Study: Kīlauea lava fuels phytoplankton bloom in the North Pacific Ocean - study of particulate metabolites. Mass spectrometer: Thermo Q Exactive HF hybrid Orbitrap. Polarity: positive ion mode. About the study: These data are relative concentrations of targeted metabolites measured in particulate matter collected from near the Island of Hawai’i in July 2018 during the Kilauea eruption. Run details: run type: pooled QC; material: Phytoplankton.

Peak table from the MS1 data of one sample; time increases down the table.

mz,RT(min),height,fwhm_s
157.086,4.86,3.8e4,12
111.021,4.86,5.2e5,5
94.546,4.86,1.4e5,4
578.339,4.86,9.4e4,2
103.956,4.87,2.8e5,10
156.991,4.87,2.2e5,2
184.003,4.87,1.2e5,467
167.548,4.87,9.9e4,22
279.159,4.87,8.9e4,17
188.563,4.87,2.8e5,9
222.621,4.87,6.3e4,10
172.153,4.87,5.6e4,13
214.115,4.87,4.3e4,26
214.064,4.87,4.2e4,21
144.996,4.87,3.6e4,4
619.403,4.88,4.7e4,2
99.014,4.88,3.9e4,2
597.421,4.89,4.2e5,2
156.991,4.89,2.4e5,1
216.096,4.89,1.3e5,26
318.188,4.89,7.1e4,2
94.547,4.90,1.2e5,4
200.991,4.90,7.9e4,233
102.027,4.90,5.1e4,20
181.072,4.90,4.7e4,5
111.522,4.91,6.4e4,4
113.108,4.91,6.1e4,198
134.090,4.92,2.6e5,1
548.272,4.92,2.2e5,2
279.207,4.92,6.2e4,3
213.284,4.92,3.9e4,18
111.021,4.92,5.5e5,2
183.111,4.93,7.6e4,2
111.522,4.93,4.9e4,2
212.165,4.93,8.5e4,3
222.621,4.93,5.8e4,24
172.071,4.94,1.6e5,3
151.556,4.95,1.4e5,3
163.579,4.95,1.1e5,4
98.985,4.95,7.1e4,10
333.119,4.95,5.7e4,4
175.117,4.95,4.1e4,3
592.318,4.95,3.8e4,2
139.547,4.95,3.6e4,4
306.081,4.96,4.9e5,3
160.060,4.96,1.9e5,4
296.052,4.96,1.8e5,4
317.075,4.96,8.5e4,3
440.171,4.96,8.4e4,3
152.071,4.96,6.6e4,4
226.160,4.96,5.5e4,3
111.522,4.96,5.3e4,3
266.061,4.96,5.3e4,3
137.112,4.96,5.2e4,2
285.125,4.96,4.6e4,3
265.054,4.96,4.2e5,4
301.102,4.96,2.4e5,3
122.089,4.96,1.4e5,4
277.056,4.96,1.0e5,3
237.083,4.96,8.1e4,4
198.129,4.96,7.0e4,4
390.033,4.96,5.8e4,4
380.025,4.96,5.8e4,3
298.049,4.96,5.8e4,5
280.075,4.96,5.6e4,3
358.043,4.96,5.2e4,3
399.144,4.96,5.1e4,2
203.084,4.96,5.1e4,3
305.107,4.96,4.9e4,3
123.097,4.96,4.8e4,3
196.550,4.96,4.6e4,13
328.063,4.96,4.3e4,4
307.084,4.96,4.2e4,3
300.096,4.96,4.1e4,3
380.005,4.96,3.9e4,4
283.097,4.96,3.7e4,3
130.541,4.96,3.7e4,3
290.103,4.96,3.7e4,3
111.021,4.97,5.7e5,8
151.091,4.97,2.4e5,3
342.129,4.97,1.1e5,4
150.552,4.97,8.1e4,3
132.078,4.97,7.7e4,4
171.065,4.97,6.5e4,4
292.092,4.97,6.5e4,4
102.041,4.97,5.7e4,9
143.066,4.97,5.5e4,4
144.995,4.97,4.7e4,7
283.065,4.97,3.6e4,4
111.538,4.97,4.6e4,3
180.574,4.97,4.3e4,17
144.970,4.97,3.8e4,11
179.089,4.98,4.0e4,4
94.546,4.99,1.6e5,9
156.991,4.99,2.2e5,6
595.406,4.99,1.1e5,2
111.538,5.00,5.0e4,3
199.997,5.00,3.7e4,61
608.386,5.01,2.3e5,3
313.155,5.01,5.7e4,3
156.991,5.02,2.4e5,9
550.326,5.02,8.2e4,2
119.086,5.03,3.8e4,6
111.538,5.04,5.7e4,4
99.014,5.04,4.4e4,7
157.086,5.04,3.8e4,12
263.111,5.05,4.0e4,3
94.546,5.05,1.3e5,4
123.046,5.07,9.5e4,7
309.227,5.07,5.0e4,6
188.563,5.07,2.4e5,6
141.983,5.07,5.6e4,9
622.365,5.09,6.2e4,3
95.050,5.09,7.6e5,1
111.021,5.10,5.5e5,2
144.043,5.10,9.3e4,305
102.041,5.10,7.6e4,15
183.989,5.10,5.8e4,27
249.154,5.11,4.7e4,2
111.538,5.11,4.3e4,2
172.996,5.11,3.9e4,20
167.982,5.12,4.4e4,199
95.050,5.12,7.9e5,3
245.138,5.13,1.5e5,3
227.128,5.13,8.0e4,3
111.522,5.13,5.5e4,10
158.003,5.14,6.3e5,27
280.176,5.14,4.7e4,2
171.101,5.14,4.9e4,2
94.546,5.15,1.3e5,9
309.112,5.15,1.1e5,3
120.024,5.16,3.1e5,17
268.086,5.16,1.1e5,3
155.060,5.16,1.0e5,3
189.112,5.16,7.8e4,3
221.060,5.16,6.4e4,3
171.102,5.16,6.1e4,3
211.094,5.16,4.6e4,2
284.058,5.16,3.7e4,3
274.103,5.16,3.6e4,2
111.021,5.16,5.2e5,2
195.081,5.16,2.2e5,6
188.563,5.16,1.8e5,4
175.573,5.16,7.7e4,3
111.522,5.19,6.8e4,3
652.412,5.20,9.1e4,3
141.983,5.20,5.5e4,6
335.223,5.20,5.5e4,3
326.709,5.21,3.8e4,4
94.546,5.21,1.4e5,4
156.991,5.22,2.4e5,12
99.014,5.22,3.5e4,4
111.522,5.23,5.0e4,3
594.352,5.23,6.2e4,2
94.546,5.24,1.4e5,3
172.996,5.25,3.6e4,10
94.546,5.26,1.4e5,4
666.391,5.28,4.5e4,2
102.027,5.28,6.0e4,12
111.021,5.29,5.7e5,6
95.050,5.29,5.7e5,1
418.176,5.30,6.2e4,5
188.563,5.31,1.7e5,6
184.133,5.31,1.4e5,3
202.144,5.31,9.5e4,3
94.546,5.33,1.3e5,8
183.988,5.34,5.1e4,6
603.411,5.34,5.6e4,2
211.096,5.35,9.5e4,3
105.034,5.35,4.8e4,3
150.085,5.35,4.3e4,2
157.122,5.35,3.6e4,10
149.060,5.35,2.6e5,3
233.078,5.35,1.6e5,3
111.522,5.36,4.7e4,3
111.092,5.37,1.2e5,1
357.236,5.37,6.2e4,4
222.621,5.37,5.3e4,2
156.991,5.37,2.4e5,2
188.563,5.37,2.0e5,4
123.046,5.38,1.0e5,17
99.014,5.38,3.7e4,3
111.021,5.40,5.7e5,3
141.983,5.40,6.4e4,13
463.229,5.40,5.8e4,3
317.150,5.40,5.2e4,3
94.546,5.41,1.4e5,8
188.563,5.42,2.1e5,3
151.091,5.42,1.2e5,4
104.009,5.42,4.7e4,163
120.024,5.43,2.3e5,1
102.028,5.43,5.8e4,6
111.538,5.44,6.3e4,27
373.233,5.44,4.9e4,2
102.043,5.44,3.7e4,5
191.164,5.44,4.2e4,3
147.066,5.44,4.0e4,4
111.021,5.45,5.9e5,2
156.991,5.45,2.5e5,6
281.175,5.45,9.9e4,3
364.225,5.45,3.7e4,2
120.024,5.45,2.5e5,4
141.983,5.45,6.6e4,3
213.146,5.45,4.2e4,4
316.176,5.46,1.8e5,3
267.918,5.46,4.9e4,59
183.102,5.46,3.8e4,9
111.021,5.47,5.5e5,2
94.546,5.47,1.4e5,4
344.207,5.47,1.1e5,3
188.563,5.47,1.6e5,4
222.621,5.47,5.3e4,12
156.991,5.49,2.2e5,2
124.043,5.49,1.1e5,2
299.162,5.49,5.9e4,3
172.996,5.49,3.6e4,7
296.971,5.50,8.2e4,179
111.021,5.50,5.3e5,2
94.546,5.51,1.7e5,6
120.024,5.51,2.4e5,8
379.249,5.52,4.4e4,2
156.991,5.52,2.4e5,2
123.046,5.52,1.1e5,13
95.050,5.53,5.2e5,2
102.028,5.54,7.9e4,10
144.970,5.54,3.7e4,4
141.983,5.54,5.2e4,4
188.563,5.55,1.9e5,17
585.400,5.55,1.4e5,2
330.187,5.55,5.2e4,2
95.050,5.56,4.9e5,2
111.021,5.56,5.5e5,2
193.127,5.57,6.2e4,3
148.106,5.57,5.5e4,4
111.522,5.57,5.5e4,7
156.991,5.57,2.5e5,2
141.983,5.58,5.0e4,8
433.029,5.58,4.0e4,16
111.021,5.59,5.3e5,2
386.238,5.60,5.1e4,2
420.182,5.60,3.6e4,3
94.546,5.61,1.4e5,6
339.158,5.62,8.8e4,3
296.141,5.63,4.6e4,2
123.046,5.63,1.1e5,3
182.154,5.64,4.0e4,2
158.003,5.65,5.9e5,17
401.262,5.65,3.6e4,2
111.021,5.66,6.2e5,5
99.014,5.66,3.6e4,6
249.095,5.67,1.5e5,3
243.088,5.67,5.9e4,3
111.021,5.68,5.3e5,2
255.218,5.69,1.1e5,3
95.050,5.70,5.0e5,4
111.522,5.70,5.7e4,4
453.343,5.70,4.7e4,3
839.536,5.70,4.2e4,2
141.983,5.70,5.0e4,15
120.024,5.71,2.0e5,5
222.621,5.71,5.4e4,9
297.181,5.72,4.7e4,2
156.991,5.72,2.5e5,5
94.546,5.73,1.4e5,10
408.252,5.73,4.6e4,2
299.220,5.73,4.5e4,2
120.024,5.77,1.9e5,39
292.723,5.77,6.8e4,2
229.144,5.78,3.7e4,3
95.050,5.78,4.5e5,2
102.041,5.79,7.1e4,4
135.081,5.80,3.6e4,7
346.175,5.81,3.5e4,3
156.991,5.81,2.5e5,3
111.021,5.82,5.6e5,8
95.050,5.82,4.3e5,3
348.773,5.82,3.9e4,2
487.219,5.82,3.6e4,2
156.991,5.84,2.1e5,1
240.150,5.84,6.7e4,3
111.522,5.84,5.8e4,17
183.989,5.84,7.0e4,48
102.027,5.84,6.8e4,8
218.211,5.85,7.1e4,39
430.265,5.85,4.1e4,2
156.991,5.86,2.4e5,1
94.546,5.86,1.6e5,11
222.621,5.88,5.4e4,9
207.143,5.88,5.9e4,3
156.991,5.89,2.5e5,5
276.933,5.90,4.1e4,140
95.050,5.91,4.0e5,2
95.050,5.93,4.3e5,3
297.188,5.94,9.8e4,4
94.546,5.95,1.3e5,10
141.983,5.95,5.6e4,8
533.069,5.95,5.5e4,2
273.207,5.95,9.8e4,6
531.072,5.95,3.6e4,2
442.259,5.96,4.8e5,3
453.344,5.98,4.9e5,2
156.991,5.98,2.4e5,3
475.326,5.98,1.8e5,2
227.175,5.98,6.6e4,3
227.128,6.00,3.7e4,3
158.003,6.01,5.8e5,12
156.991,6.01,2.5e5,3
102.041,6.01,7.1e4,23
111.021,6.02,6.3e5,6
180.544,6.02,3.8e4,13
111.522,6.02,3.9e4,3
95.050,6.03,4.9e5,5
188.563,6.03,2.2e5,4
94.546,6.03,1.6e5,2
412.317,6.04,6.1e4,2
358.165,6.04,4.6e4,2
111.522,6.05,4.5e4,3
207.124,6.05,1.2e5,4
264.117,6.06,3.8e5,3
309.175,6.06,6.5e4,2
265.124,6.06,5.1e4,3
259.154,6.06,4.4e4,3
94.546,6.07,1.3e5,4
218.111,6.07,7.9e4,3
99.014,6.07,3.7e4,3
158.003,6.08,5.6e5,2
197.020,6.08,3.8e4,5
188.563,6.09,1.9e5,1
141.983,6.09,6.0e4,4
156.991,6.10,2.5e5,5
274.090,6.10,3.6e4,18
95.050,6.11,4.4e5,3
355.763,6.11,9.0e4,3
111.522,6.12,4.7e4,3
94.546,6.13,1.5e5,6
124.044,6.14,1.1e5,33
141.983,6.14,5.0e4,2
171.006,6.14,2.0e5,507
156.991,6.15,2.4e5,2
111.522,6.16,4.7e4,4
158.003,6.16,5.9e5,28
94.546,6.16,1.4e5,7
141.983,6.16,5.9e4,2
111.021,6.17,5.8e5,6
222.621,6.17,5.6e4,14
95.050,6.18,4.9e5,2
349.265,6.19,1.1e5,3
188.563,6.19,2.2e5,8
181.048,6.19,7.9e4,46
112.037,6.19,3.5e4,42
144.138,6.20,8.3e4,4
141.983,6.20,6.1e4,2
111.021,6.21,5.5e5,3
124.043,6.21,1.1e5,4
102.092,6.21,7.4e4,29
272.199,6.22,6.3e4,3
236.165,6.22,2.1e5,4
111.522,6.23,4.9e4,3
99.988,6.24,3.6e4,35
188.563,6.25,1.9e5,2
169.009,6.25,6.9e4,174
99.014,6.25,4.1e4,2
467.283,6.25,4.0e4,2
214.986,6.25,3.7e4,14
156.991,6.25,2.6e5,7
222.623,6.26,4.2e4,4
94.546,6.26,1.8e5,8
380.192,6.26,6.8e4,2
197.020,6.26,3.7e4,3
349.265,6.27,9.7e4,2
274.993,6.27,7.8e4,345
426.296,6.27,5.2e4,2
101.985,6.28,1.0e5,356
102.027,6.29,6.7e4,6
111.021,6.30,5.8e5,6
566.428,6.30,6.6e4,3
283.717,6.31,6.3e4,2
188.563,6.31,1.8e5,4
282.101,6.31,3.6e4,3
203.128,6.32,8.3e4,3
323.128,6.32,6.6e4,2
162.068,6.32,4.7e4,3
185.117,6.32,4.6e4,4
361.197,6.32,6.5e4,3
182.581,6.32,5.2e4,3
178.099,6.32,4.7e4,3
359.184,6.32,3.8e4,2
360.191,6.33,6.1e4,2
141.983,6.33,5.5e4,14
111.021,6.35,5.4e5,3
338.217,6.36,3.9e4,2
188.563,6.36,1.8e5,3
343.173,6.36,4.7e4,2
156.991,6.37,2.5e5,6
198.149,6.37,3.0e5,2
216.159,6.37,1.9e5,3
261.217,6.37,4.2e4,2
170.154,6.38,4.9e4,2
111.541,6.38,3.1e5,181
296.141,6.39,5.9e4,2
